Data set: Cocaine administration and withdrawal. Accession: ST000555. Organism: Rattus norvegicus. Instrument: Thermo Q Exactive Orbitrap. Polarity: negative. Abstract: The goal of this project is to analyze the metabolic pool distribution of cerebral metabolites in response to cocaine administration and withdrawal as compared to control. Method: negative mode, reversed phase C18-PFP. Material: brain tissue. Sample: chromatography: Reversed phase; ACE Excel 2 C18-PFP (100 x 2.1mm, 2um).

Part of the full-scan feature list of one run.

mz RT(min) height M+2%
654.5 3.55 7.7e3 -
377.2 3.55 9.8e3 -
718.8 3.55 6.6e3 -
682.3 3.55 5.6e3 -
431.3 3.55 5.5e3 -
586.6 3.56 2.0e4 -
344.1 3.57 7.4e3 -
960.5 3.57 5.8e3 -
677.3 3.58 6.0e3 -
782.5 3.58 5.8e3 -
997.5 3.59 2.7e4 -
755.8 3.59 1.4e4 -
902.9 3.59 7.9e3 -
891.9 3.59 7.9e3 -
639.0 3.60 4.2e4 -
375.1 3.60 9.8e3 -
414.2 3.60 6.6e3 -
637.4 3.60 5.9e3 -
301.3 3.61 6.3e3 -
527.1 3.62 2.1e4 11
457.2 3.62 1.8e4 -
487.4 3.62 1.6e4 -
473.4 3.62 7.9e3 -
489.4 3.62 6.1e3 -
742.2 3.63 1.6e4 -
934.7 3.63 1.2e4 -
857.8 3.63 7.1e3 -
996.9 3.63 7.0e3 -
885.7 3.63 6.4e3 -
816.3 3.64 1.0e4 -
929.4 3.64 9.1e3 -
618.4 3.64 9.0e3 -
995.3 3.64 8.5e3 -
865.2 3.64 8.5e3 -
866.1 3.64 7.5e3 -
984.0 3.64 6.5e3 -
777.2 3.64 5.9e3 -
629.0 3.64 5.8e3 -
806.1 3.64 5.6e3 -
794.8 3.64 3.0e4 -
758.3 3.64 2.8e4 -
568.6 3.64 2.6e4 -
428.3 3.64 1.4e4 -
568.8 3.65 2.9e4 -
794.5 3.65 2.1e4 -
796.4 3.65 8.1e3 -
805.6 3.65 7.5e3 -
587.0 3.65 6.3e3 -
828.1 3.66 1.0e4 -
734.2 3.66 7.1e3 -
410.3 3.67 3.0e4 10
654.1 3.67 1.1e4 -
856.7 3.67 8.5e3 -
942.6 3.67 7.2e3 -
760.5 3.67 6.7e3 -
356.3 3.67 5.9e3 -
828.5 3.67 5.5e3 -
927.4 3.68 1.1e4 -
653.7 3.68 9.9e3 -
826.4 3.68 8.6e3 -
986.2 3.68 8.3e3 -
953.1 3.68 7.8e3 -
955.4 3.68 6.8e3 -
817.4 3.68 6.3e3 -
791.1 3.68 5.5e3 -
898.6 3.68 1.9e4 -
903.5 3.68 1.6e4 -
992.5 3.68 6.7e3 -
669.2 3.68 6.1e3 -
986.6 3.68 6.0e3 -
945.5 3.69 1.1e4 -
940.0 3.69 7.2e3 -
933.7 3.70 3.7e4 -
938.3 3.70 1.6e4 -
405.2 3.70 1.1e4 -
944.8 3.70 9.6e3 -
408.3 3.70 7.1e3 -
847.6 3.70 7.0e3 -
926.3 3.71 3.1e4 -
969.4 3.71 2.7e4 -
143.0 3.71 1.8e4 -
581.3 3.71 1.6e4 -
694.5 3.72 2.9e4 -
969.0 3.72 1.7e4 -
993.9 3.72 1.1e4 -
430.4 3.72 7.2e3 -
869.3 3.72 6.8e3 -
651.8 3.72 6.7e3 -
374.2 3.72 5.5e3 -
777.4 3.73 2.9e4 -
745.2 3.73 2.0e4 -
621.9 3.73 1.4e4 -
926.9 3.74 6.6e3 -
846.6 3.74 6.3e3 -
257.2 3.74 4.1e4 4
879.2 3.74 1.1e4 -
916.3 3.74 6.2e3 -
997.8 3.75 3.6e4 -
805.8 3.75 1.3e4 -
283.2 3.75 7.8e3 -
362.0 3.75 7.4e3 -
550.4 3.75 6.4e3 -
755.3 3.76 2.0e4 -
905.2 3.76 1.7e4 20
815.7 3.76 1.1e4 -
751.5 3.77 2.7e4 -
601.0 3.77 1.6e4 -
364.2 3.77 7.5e3 -
341.1 3.77 7.4e3 -
956.7 3.77 6.2e3 -
802.3 3.78 3.4e4 6
241.1 3.78 2.0e4 -
641.8 3.78 6.8e3 -
720.1 3.78 8.0e3 -
902.0 3.78 7.2e3 -
872.0 3.79 1.6e4 -
984.5 3.79 8.7e3 -
830.8 3.79 8.0e3 -
597.3 3.79 6.0e3 -
974.1 3.80 4.0e4 -
969.3 3.80 3.2e4 18
779.9 3.80 1.2e4 -
330.2 3.80 8.0e3 -
902.4 3.80 6.6e3 -
980.9 3.80 6.4e3 -
969.7 3.81 3.4e4 -
973.8 3.81 2.0e4 -
968.9 3.81 1.9e4 -
471.2 3.81 5.9e3 -
491.7 3.82 1.4e4 -
789.5 3.82 7.5e3 -
995.5 3.82 5.8e3 -
887.5 3.83 1.1e4 -
903.2 3.83 9.0e3 -
479.3 3.83 7.6e3 -
611.0 3.83 7.3e3 -
936.0 3.83 7.2e3 -
891.6 3.83 5.9e3 -
228.2 3.83 5.8e3 -
843.7 3.83 7.1e3 -
657.4 3.83 5.6e3 -
887.9 3.84 3.3e4 -
532.5 3.84 2.0e4 -
698.3 3.84 1.7e4 -
931.3 3.84 7.7e3 -
821.5 3.85 1.7e4 -
281.1 3.85 1.4e4 -
601.4 3.85 1.1e4 19
872.7 3.85 1.0e4 -
547.7 3.85 8.5e3 -
439.3 3.85 7.1e3 -
708.3 3.85 5.8e3 -
987.5 3.86 3.5e4 -
637.5 3.86 1.1e4 -
494.2 3.86 7.1e3 -
998.8 3.87 2.2e4 -
749.1 3.87 1.7e4 -
599.0 3.87 1.3e4 -
876.8 3.87 8.7e3 -
249.1 3.87 6.0e3 -
364.2 3.88 1.5e4 13
999.2 3.88 1.3e4 -
744.7 3.88 1.2e4 -
813.6 3.88 9.0e3 -
998.4 3.88 7.3e3 -
317.2 3.88 6.8e3 -
762.6 3.88 3.5e4 -
346.1 3.88 1.8e4 -
570.4 3.88 1.4e4 20
808.6 3.88 8.0e3 -
511.2 3.88 6.1e3 -
363.2 3.88 6.0e3 -
477.3 3.89 3.2e4 15
813.2 3.89 1.7e4 -
650.4 3.89 1.2e4 -
499.2 3.89 1.1e4 19
430.4 3.89 8.2e3 -
307.2 3.89 6.8e3 -
995.2 3.90 9.5e3 -
931.0 3.90 8.7e3 -
513.4 3.90 6.3e3 -
994.7 3.91 1.0e4 -
250.6 3.92 7.5e3 -
885.9 3.92 7.2e3 -
720.4 3.92 7.2e3 -
647.6 3.92 4.0e4 -
373.3 3.92 1.1e4 -
350.3 3.92 6.6e3 -
592.6 3.92 6.4e3 -
983.7 3.92 5.6e3 -
781.6 3.93 1.2e4 -
586.1 3.93 1.0e4 -
309.2 3.93 6.3e3 -
639.3 3.94 9.8e3 -
483.2 3.94 9.3e3 -
228.2 3.94 6.1e3 -
906.9 3.95 1.7e4 19
852.2 3.95 1.1e4 -
436.2 3.95 7.3e3 -
554.2 3.95 7.0e3 -
